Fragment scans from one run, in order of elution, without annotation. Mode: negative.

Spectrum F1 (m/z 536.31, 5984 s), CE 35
223.94,13 / 278.85,26 / 283.76,18 / 374.37,16 / 393.44,18 / 395.49,20 / 444.22,29 / 446.32,24 / 450.37,16 / 462.38,32 / 463.35,19 / 468.33,63 / 490.46,45 / 517.47,44 / 518.25,73 / 519.26,100 / 520.19,20 / 521.42,60

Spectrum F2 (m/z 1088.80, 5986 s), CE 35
430.16,2 / 456.97,2 / 493.65,3 / 518.44,3 / 702.51,3 / 712.79,2 / 714.19,17 / 757.50,5 / 758.57,9 / 759.45,32 / 760.45,29 / 810.50,5 / 1029.06,5 / 1033.56,2 / 1043.65,28 / 1044.69,100 / 1054.98,4 / 1072.63,2

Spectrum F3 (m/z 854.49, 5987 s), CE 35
299.20,1 / 478.32,16 / 479.22,8 / 480.54,2 / 489.27,1 / 524.21,29 / 525.24,9 / 659.61,1 / 758.36,6 / 759.30,9 / 771.09,2 / 790.60,2 / 792.55,1 / 808.45,94 / 809.48,100 / 810.12,1 / 836.12,1 / 837.67,3

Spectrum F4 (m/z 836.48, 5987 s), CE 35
789.61,13 / 790.64,100 / 791.59,2 / 800.40,1 / 818.62,2

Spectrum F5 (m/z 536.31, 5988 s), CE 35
273.08,12 / 293.98,11 / 312.33,11 / 342.54,17 / 369.37,22 / 444.51,12 / 462.47,14 / 474.63,14 / 490.33,41 / 492.74,20 / 493.63,18 / 498.25,15 / 500.54,12 / 518.74,100 / 519.49,42 / 520.57,56 / 521.37,36 / 536.54,15

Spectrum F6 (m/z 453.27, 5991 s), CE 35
407.33,100 / 435.00,4

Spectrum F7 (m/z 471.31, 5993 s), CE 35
319.34,4 / 383.54,1 / 409.53,3 / 426.50,4 / 427.41,100 / 452.38,2 / 453.41,2 / 455.45,1

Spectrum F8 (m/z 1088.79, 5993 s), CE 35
371.55,10 / 491.29,7 / 518.10,10 / 713.43,18 / 714.07,29 / 714.70,34 / 741.66,100 / 742.65,26 / 746.67,6 / 759.46,5 / 760.48,10 / 789.55,86 / 962.42,17 / 1018.69,3 / 1043.83,43 / 1044.82,79 / 1072.66,29

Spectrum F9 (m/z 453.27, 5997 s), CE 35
407.33,100 / 435.18,6

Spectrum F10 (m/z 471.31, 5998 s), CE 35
319.28,4 / 383.55,1 / 409.41,3 / 427.39,100 / 439.56,1 / 452.70,1 / 453.53,2 / 455.40,3 / 456.47,1

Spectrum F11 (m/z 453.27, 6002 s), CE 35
407.33,100 / 435.12,4

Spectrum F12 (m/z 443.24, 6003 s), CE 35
237.42,7 / 253.21,7 / 293.13,9 / 351.34,26 / 353.32,16 / 369.44,100 / 371.55,11 / 381.28,12 / 382.71,12 / 387.41,33 / 388.92,7 / 389.67,9 / 399.10,35 / 407.27,27 / 413.09,8 / 415.59,12 / 424.51,8 / 425.40,20

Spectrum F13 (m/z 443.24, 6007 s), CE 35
211.15,3 / 227.17,3 / 259.48,3 / 275.26,3 / 307.35,7 / 337.35,9 / 351.43,14 / 353.23,8 / 369.40,100 / 381.46,3 / 385.44,4 / 387.29,30 / 389.41,5 / 398.26,3 / 399.31,15 / 407.37,9 / 424.47,4 / 425.35,20

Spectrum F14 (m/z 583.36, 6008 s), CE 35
253.43,17 / 309.21,100 / 327.36,7 / 365.10,9 / 383.31,10 / 407.25,9 / 411.31,10 / 413.42,9 / 462.89,8 / 491.27,8 / 510.92,11 / 518.77,9 / 523.63,7 / 536.70,11 / 539.52,54 / 540.35,7 / 565.53,26 / 581.31,8

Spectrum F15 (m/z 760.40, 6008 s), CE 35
253.95,11 / 331.49,11 / 367.40,16 / 423.38,11 / 468.34,19 / 491.28,12 / 507.36,100 / 533.36,12 / 549.54,15 / 577.52,14 / 713.56,22 / 714.69,12 / 716.48,34 / 728.70,12 / 742.52,52 / 743.70,52 / 745.73,69 / 760.58,15

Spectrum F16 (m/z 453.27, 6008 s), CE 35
200.81,1 / 407.49,31 / 408.37,100 / 409.52,1 / 435.24,3 / 436.11,4

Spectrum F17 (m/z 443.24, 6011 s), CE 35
193.22,2 / 259.22,2 / 293.24,3 / 307.44,10 / 337.41,2 / 343.31,3 / 351.38,16 / 353.27,4 / 369.47,100 / 381.41,4 / 387.47,15 / 388.74,2 / 397.25,2 / 398.93,6 / 399.56,4 / 407.43,11 / 415.41,2 / 425.30,9

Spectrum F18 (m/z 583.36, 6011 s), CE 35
253.00,10 / 283.21,8 / 309.17,100 / 383.34,8 / 473.21,14 / 495.62,7 / 509.37,7 / 519.37,11 / 521.63,15 / 525.35,8 / 529.61,7 / 537.54,10 / 538.52,14 / 540.72,8 / 564.99,27 / 566.16,19 / 577.27,13 / 583.76,12

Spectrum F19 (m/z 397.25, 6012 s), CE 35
194.82,17 / 223.05,8 / 243.22,35 / 313.36,10 / 325.47,92 / 331.00,12 / 335.59,19 / 339.30,8 / 343.38,95 / 351.29,51 / 353.19,88 / 354.19,21 / 359.28,12 / 367.11,8 / 369.28,11 / 377.38,8 / 378.46,9 / 379.37,100

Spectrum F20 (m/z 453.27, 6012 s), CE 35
407.46,15 / 408.36,100 / 435.34,3 / 436.29,4

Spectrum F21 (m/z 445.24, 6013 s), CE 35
218.99,5 / 277.16,7 / 308.65,10 / 352.47,17 / 355.48,6 / 361.38,5 / 369.47,12 / 370.41,82 / 371.47,10 / 381.16,100 / 388.47,6 / 389.36,10 / 398.84,6 / 401.17,27 / 407.68,6 / 409.20,9 / 426.33,13 / 427.25,32

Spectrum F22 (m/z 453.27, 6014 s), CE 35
200.97,1 / 407.40,39 / 408.37,100 / 435.17,5 / 436.06,5

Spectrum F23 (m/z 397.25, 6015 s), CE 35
204.96,10 / 251.11,6 / 298.53,7 / 313.33,8 / 323.38,5 / 325.43,54 / 335.32,6 / 339.38,12 / 343.43,100 / 351.44,42 / 352.65,8 / 353.34,46 / 354.24,14 / 361.11,6 / 369.30,7 / 377.41,14 / 379.18,44 / 397.21,7

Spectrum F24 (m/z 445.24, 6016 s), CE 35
308.49,6 / 352.45,11 / 353.46,14 / 354.78,5 / 357.32,11 / 369.42,8 / 370.42,88 / 371.41,9 / 381.05,100 / 388.51,7 / 389.46,8 / 399.05,9 / 400.32,13 / 401.32,23 / 407.32,15 / 409.30,8 / 426.77,21 / 427.73,16

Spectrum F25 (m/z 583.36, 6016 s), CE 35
247.18,25 / 309.17,100 / 339.38,23 / 369.28,24 / 383.35,24 / 387.28,39 / 395.67,40 / 482.10,25 / 511.15,34 / 523.35,30 / 527.54,34 / 537.31,42 / 538.37,44 / 539.26,86 / 547.09,31 / 553.28,32 / 565.35,99 / 581.04,43

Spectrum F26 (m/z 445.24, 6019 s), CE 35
222.98,6 / 225.32,5 / 352.52,10 / 353.47,5 / 369.85,15 / 370.48,17 / 373.48,10 / 381.10,100 / 387.52,8 / 388.45,6 / 389.26,6 / 400.50,11 / 401.37,10 / 407.64,6 / 409.49,8 / 417.38,5 / 426.59,18 / 427.49,12

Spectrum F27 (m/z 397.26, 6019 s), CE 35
249.41,6 / 272.39,14 / 313.16,7 / 315.31,15 / 319.51,10 / 325.39,74 / 335.38,21 / 337.14,7 / 343.37,100 / 351.40,35 / 353.10,84 / 354.28,6 / 355.26,8 / 359.29,6 / 361.07,10 / 377.49,29 / 379.32,38 / 380.33,7

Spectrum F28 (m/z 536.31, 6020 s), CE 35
174.07,70 / 246.97,23 / 267.58,23 / 285.16,20 / 325.31,22 / 364.26,20 / 408.27,22 / 468.54,19 / 476.93,25 / 479.54,26 / 492.54,22 / 504.47,23 / 514.16,23 / 515.15,21 / 517.68,29 / 518.40,31 / 519.31,100 / 521.39,76

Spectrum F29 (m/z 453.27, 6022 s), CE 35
407.38,100 / 434.74,2 / 435.36,2

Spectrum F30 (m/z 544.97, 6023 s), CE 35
391.32,2 / 474.60,2 / 481.16,100 / 491.44,1 / 498.25,4 / 499.24,6 / 500.33,8 / 501.42,1 / 502.54,1 / 527.33,5

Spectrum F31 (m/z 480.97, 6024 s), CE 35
168.98,34 / 219.01,19 / 230.96,6 / 281.06,100 / 331.03,67 / 332.18,7 / 351.08,5 / 375.29,5 / 418.47,6 / 434.33,38 / 435.41,6 / 436.72,15 / 437.61,7 / 449.45,17 / 462.67,13 / 463.34,20 / 464.26,5 / 478.33,4

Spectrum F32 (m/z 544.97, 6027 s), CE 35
269.26,1 / 481.08,100 / 499.12,2 / 500.45,3 / 501.36,1 / 527.44,4

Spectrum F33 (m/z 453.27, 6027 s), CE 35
407.32,100 / 435.03,4

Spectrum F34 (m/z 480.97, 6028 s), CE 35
169.05,48 / 219.02,22 / 281.08,100 / 331.06,95 / 332.11,8 / 411.70,3 / 419.59,3 / 423.52,5 / 434.50,36 / 435.78,7 / 437.37,10 / 448.39,4 / 449.26,14 / 451.37,4 / 462.43,6 / 463.46,28 / 466.36,3 / 481.35,4

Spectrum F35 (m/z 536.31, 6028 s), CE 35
282.42,32 / 283.12,22 / 301.04,25 / 335.36,26 / 408.23,43 / 468.72,25 / 475.51,23 / 482.21,43 / 489.52,22 / 490.37,100 / 493.34,33 / 498.29,98 / 508.40,24 / 509.61,23 / 518.12,81 / 518.98,97 / 521.55,72 / 533.02,27

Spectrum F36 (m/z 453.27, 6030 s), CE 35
271.34,2 / 407.36,100 / 435.16,4

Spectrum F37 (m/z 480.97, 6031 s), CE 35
169.02,33 / 218.98,30 / 231.08,4 / 255.00,3 / 281.04,100 / 331.11,67 / 354.57,5 / 381.42,2 / 418.35,3 / 434.46,9 / 435.63,4 / 436.54,6 / 437.31,4 / 449.33,10 / 453.67,3 / 462.70,5 / 463.40,14 / 480.96,4

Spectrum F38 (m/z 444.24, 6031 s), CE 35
327.37,17 / 336.16,14 / 353.28,13 / 369.51,22 / 387.44,100 / 388.34,17 / 389.60,14 / 390.51,18 / 399.44,77 / 400.46,39 / 402.51,14 / 407.34,40 / 408.32,25 / 415.40,21 / 416.47,22 / 425.30,77 / 426.47,25 / 437.13,21

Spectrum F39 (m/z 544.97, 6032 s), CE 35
265.40,2 / 355.25,1 / 356.35,3 / 382.27,2 / 416.73,2 / 473.41,2 / 476.47,2 / 481.09,11 / 482.12,100 / 485.68,2 / 491.46,6 / 492.89,1 / 500.34,9 / 501.33,9 / 502.33,5 / 515.48,2 / 527.64,12 / 528.43,4

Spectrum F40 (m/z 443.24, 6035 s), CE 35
237.33,19 / 283.26,20 / 337.40,17 / 343.59,20 / 353.38,51 / 355.41,21 / 370.21,22 / 381.20,16 / 386.25,15 / 387.45,92 / 389.36,26 / 397.34,30 / 398.27,43 / 399.42,100 / 406.75,45 / 407.49,87 / 415.43,21 / 425.29,71

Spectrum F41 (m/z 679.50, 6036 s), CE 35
225.24,4 / 271.33,100 / 331.29,4 / 387.66,9 / 421.36,4 / 473.46,3 / 530.86,3 / 564.49,3 / 575.64,5 / 607.35,3 / 616.84,8 / 617.60,5 / 619.55,10 / 622.73,6 / 633.59,9 / 635.35,10 / 643.60,20 / 661.45,22

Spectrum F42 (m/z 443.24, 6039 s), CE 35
151.09,19 / 255.48,22 / 267.29,20 / 271.41,32 / 277.31,22 / 335.36,23 / 339.17,23 / 353.41,24 / 355.30,31 / 356.36,28 / 387.39,100 / 399.32,96 / 407.27,84 / 415.41,28 / 424.54,64 / 425.41,41 / 434.78,20 / 437.36,22

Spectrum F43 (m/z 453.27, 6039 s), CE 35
200.93,1 / 271.27,4 / 272.35,1 / 407.35,33 / 408.36,100 / 409.19,2 / 435.51,5 / 436.37,3

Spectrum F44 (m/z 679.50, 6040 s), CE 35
223.46,3 / 225.19,4 / 265.17,3 / 271.34,100 / 359.23,4 / 597.52,7 / 605.21,4 / 610.52,5 / 617.73,7 / 625.55,4 / 633.43,10 / 635.33,19 / 637.54,4 / 641.22,5 / 643.52,12 / 651.31,4 / 660.53,5 / 661.53,31

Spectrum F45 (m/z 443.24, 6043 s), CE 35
277.19,16 / 313.19,17 / 339.47,17 / 353.26,16 / 354.93,35 / 369.48,19 / 381.50,29 / 384.93,18 / 387.36,93 / 389.27,17 / 397.37,17 / 399.43,85 / 400.55,16 / 406.45,37 / 407.34,100 / 415.37,21 / 424.49,31 / 425.37,43

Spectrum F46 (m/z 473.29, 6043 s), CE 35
159.98,6 / 175.04,27 / 193.12,1 / 297.31,2 / 373.45,18 / 428.85,1 / 429.54,14 / 441.36,100 / 442.36,3 / 455.49,4

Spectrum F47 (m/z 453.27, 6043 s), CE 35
200.96,2 / 407.39,36 / 408.43,100 / 409.45,2 / 410.40,4 / 435.66,6 / 436.41,3

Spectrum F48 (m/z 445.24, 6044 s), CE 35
233.01,6 / 271.15,22 / 285.15,6 / 345.35,6 / 353.26,14 / 373.23,7 / 381.09,100 / 387.27,11 / 388.37,6 / 389.27,11 / 399.13,10 / 400.29,15 / 401.14,7 / 407.42,11 / 408.24,19 / 409.25,13 / 426.88,25 / 427.49,31

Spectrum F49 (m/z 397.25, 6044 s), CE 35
241.00,8 / 309.48,9 / 311.11,16 / 312.01,12 / 325.33,100 / 335.11,10 / 339.19,15 / 343.41,51 / 351.46,33 / 353.12,54 / 354.35,24 / 369.44,10 / 370.19,9 / 377.16,17 / 378.91,26 / 379.53,73 / 381.12,11 / 397.19,14

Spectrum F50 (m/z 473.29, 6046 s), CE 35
160.00,6 / 174.98,28 / 193.07,2 / 297.35,2 / 373.38,20 / 429.50,19 / 441.34,100 / 442.44,3 / 455.46,2

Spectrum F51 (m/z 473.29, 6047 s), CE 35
160.00,9 / 174.97,31 / 176.07,4 / 193.10,2 / 297.28,2 / 373.37,17 / 374.46,5 / 397.40,1 / 411.38,1 / 429.47,19 / 430.42,7 / 441.34,100 / 442.34,35 / 455.34,1

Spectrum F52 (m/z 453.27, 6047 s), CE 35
200.97,2 / 407.57,16 / 408.39,100 / 409.45,2 / 435.10,3 / 435.94,5

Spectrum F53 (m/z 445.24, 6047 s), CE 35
149.02,6 / 271.29,15 / 289.15,5 / 317.31,9 / 355.10,7 / 370.34,9 / 371.51,9 / 372.52,6 / 381.18,100 / 388.39,13 / 389.26,15 / 401.31,26 / 407.44,6 / 408.68,15 / 409.38,12 / 417.54,6 / 420.94,7 / 427.44,38

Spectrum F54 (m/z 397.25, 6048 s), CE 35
241.13,10 / 250.96,11 / 291.16,10 / 294.53,5 / 312.14,6 / 325.32,54 / 327.35,11 / 329.35,7 / 335.34,41 / 338.29,8 / 343.42,61 / 351.44,27 / 353.27,73 / 355.31,6 / 361.34,13 / 377.13,14 / 378.28,10 / 379.38,100

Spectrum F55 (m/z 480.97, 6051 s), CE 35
168.94,33 / 219.03,32 / 231.09,3 / 268.89,5 / 281.08,100 / 282.01,3 / 331.02,78 / 332.18,6 / 408.39,2 / 409.36,4 / 418.29,3 / 434.43,9 / 435.62,6 / 437.09,4 / 449.27,6 / 462.31,3 / 463.40,12 / 481.22,6

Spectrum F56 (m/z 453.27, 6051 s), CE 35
407.33,100 / 434.99,5

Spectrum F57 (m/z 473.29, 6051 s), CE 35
159.99,8 / 174.97,30 / 193.08,2 / 297.35,2 / 373.37,21 / 411.42,3 / 429.42,46 / 441.37,100 / 442.32,2 / 455.37,3

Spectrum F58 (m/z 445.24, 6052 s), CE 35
277.05,11 / 307.73,7 / 308.42,6 / 339.20,8 / 353.60,8 / 370.43,69 / 371.49,10 / 381.06,100 / 388.51,12 / 389.39,10 / 399.31,8 / 400.93,10 / 401.63,12 / 407.36,9 / 408.64,16 / 409.40,25 / 426.49,18 / 427.33,23

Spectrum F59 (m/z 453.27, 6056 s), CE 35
407.36,100 / 435.06,4

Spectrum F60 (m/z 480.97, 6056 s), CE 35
169.01,41 / 219.00,29 / 230.94,3 / 281.04,100 / 282.12,4 / 331.15,63 / 332.15,3 / 395.19,3 / 408.43,5 / 419.53,4 / 434.37,20 / 435.39,5 / 437.49,7 / 449.42,8 / 462.55,9 / 463.30,11 / 478.38,3 / 480.76,5

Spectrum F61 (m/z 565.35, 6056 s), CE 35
193.21,19 / 211.37,22 / 269.09,55 / 270.17,95 / 271.14,43 / 310.88,31 / 413.45,17 / 491.66,29 / 502.82,19 / 503.58,100 / 505.20,41 / 507.13,22 / 519.57,45 / 521.38,47 / 529.82,28 / 537.43,36 / 547.48,78 / 565.45,30

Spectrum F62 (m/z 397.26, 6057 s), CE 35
133.06,9 / 209.33,7 / 268.36,7 / 307.34,7 / 313.23,7 / 325.23,100 / 334.21,11 / 335.33,30 / 337.06,15 / 343.38,87 / 351.50,28 / 352.97,26 / 353.62,24 / 354.23,13 / 355.08,16 / 359.17,6 / 377.49,23 / 379.23,64

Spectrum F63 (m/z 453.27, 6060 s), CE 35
407.37,100 / 435.00,4

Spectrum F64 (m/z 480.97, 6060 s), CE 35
168.98,48 / 219.03,27 / 230.95,6 / 280.97,100 / 281.73,4 / 312.02,3 / 331.10,71 / 407.29,2 / 409.56,3 / 419.57,3 / 434.41,12 / 435.34,4 / 436.28,3 / 437.48,6 / 448.36,3 / 449.34,13 / 462.38,7 / 463.51,13

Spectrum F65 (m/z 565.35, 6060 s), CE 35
269.07,71 / 270.07,27 / 271.11,42 / 377.46,33 / 393.32,25 / 433.17,33 / 469.40,37 / 477.31,28 / 493.73,25 / 497.45,26 / 503.54,53 / 505.20,55 / 519.40,100 / 520.51,34 / 521.47,23 / 525.50,29 / 543.13,49 / 547.54,66

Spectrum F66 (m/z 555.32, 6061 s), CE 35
211.06,23 / 242.29,9 / 253.13,12 / 273.13,15 / 312.93,13 / 383.39,10 / 429.00,12 / 433.46,10 / 463.54,12 / 495.33,12 / 509.65,26 / 510.50,20 / 511.35,49 / 512.48,18 / 513.31,12 / 519.41,18 / 537.51,100 / 551.47,12

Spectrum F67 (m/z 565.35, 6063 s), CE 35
269.08,48 / 270.15,31 / 271.13,18 / 341.51,8 / 389.52,10 / 395.39,10 / 409.30,10 / 424.26,9 / 433.21,22 / 454.28,10 / 465.68,20 / 492.99,12 / 508.26,9 / 519.45,52 / 521.03,26 / 529.37,9 / 546.35,13 / 547.48,100

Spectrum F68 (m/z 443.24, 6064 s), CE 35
307.41,11 / 335.35,10 / 339.30,12 / 351.41,25 / 353.38,24 / 355.23,10 / 369.47,100 / 383.39,11 / 387.43,56 / 389.28,17 / 397.29,7 / 398.54,15 / 399.41,22 / 400.47,8 / 401.35,9 / 407.22,67 / 424.24,8 / 425.45,39

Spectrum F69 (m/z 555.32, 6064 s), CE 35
280.98,29 / 293.29,21 / 339.29,25 / 387.18,34 / 413.59,31 / 483.53,26 / 493.07,32 / 495.42,30 / 496.42,37 / 497.91,19 / 508.40,34 / 509.77,50 / 510.39,38 / 511.37,72 / 523.57,50 / 527.36,18 / 537.55,100 / 540.22,56

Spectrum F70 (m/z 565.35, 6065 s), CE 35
296.29,15 / 338.56,11 / 396.49,12 / 419.01,9 / 476.11,25 / 495.30,11 / 503.72,29 / 504.59,46 / 506.37,100 / 519.65,35 / 520.28,37 / 521.44,25 / 522.46,26 / 530.55,18 / 532.32,22 / 539.44,11 / 547.86,16 / 550.04,13

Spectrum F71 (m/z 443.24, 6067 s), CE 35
277.32,10 / 307.20,24 / 327.57,16 / 335.29,9 / 351.41,14 / 353.44,60 / 369.47,17 / 373.64,10 / 381.21,10 / 387.47,97 / 397.36,24 / 398.23,12 / 399.44,58 / 407.46,100 / 415.27,12 / 424.35,15 / 425.33,46 / 427.56,9

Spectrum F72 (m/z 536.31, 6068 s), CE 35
311.65,12 / 381.26,13 / 418.19,16 / 468.24,30 / 475.71,13 / 476.62,15 / 478.57,20 / 490.27,41 / 491.77,15 / 492.44,29 / 498.37,16 / 504.43,20 / 506.72,16 / 518.32,60 / 519.45,38 / 520.73,34 / 521.48,100 / 536.37,26

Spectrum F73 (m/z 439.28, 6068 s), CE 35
159.74,23 / 225.39,14 / 269.52,15 / 293.37,27 / 297.17,21 / 313.35,17 / 343.33,15 / 352.40,27 / 377.50,51 / 379.47,27 / 387.42,16 / 393.23,30 / 395.33,74 / 403.38,23 / 409.53,16 / 420.85,62 / 421.57,100 / 433.03,14

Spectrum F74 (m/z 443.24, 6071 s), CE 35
225.12,17 / 287.10,12 / 299.12,16 / 314.16,11 / 337.46,19 / 353.27,24 / 357.21,12 / 369.35,21 / 383.24,12 / 387.47,89 / 389.31,52 / 398.52,22 / 399.41,91 / 401.39,17 / 407.38,100 / 412.72,11 / 424.60,56 / 425.49,37

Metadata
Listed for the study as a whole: Petroselinum crispum, blank sample
Instrument: LTQ-FT (Thermo Fisher Scientific)
Sample: treatment: cultivation shelf grown; organism: Petroselinum crispum; cultivar: Paramount; tissue: root
Dataset: LC-MS analysis of parsley
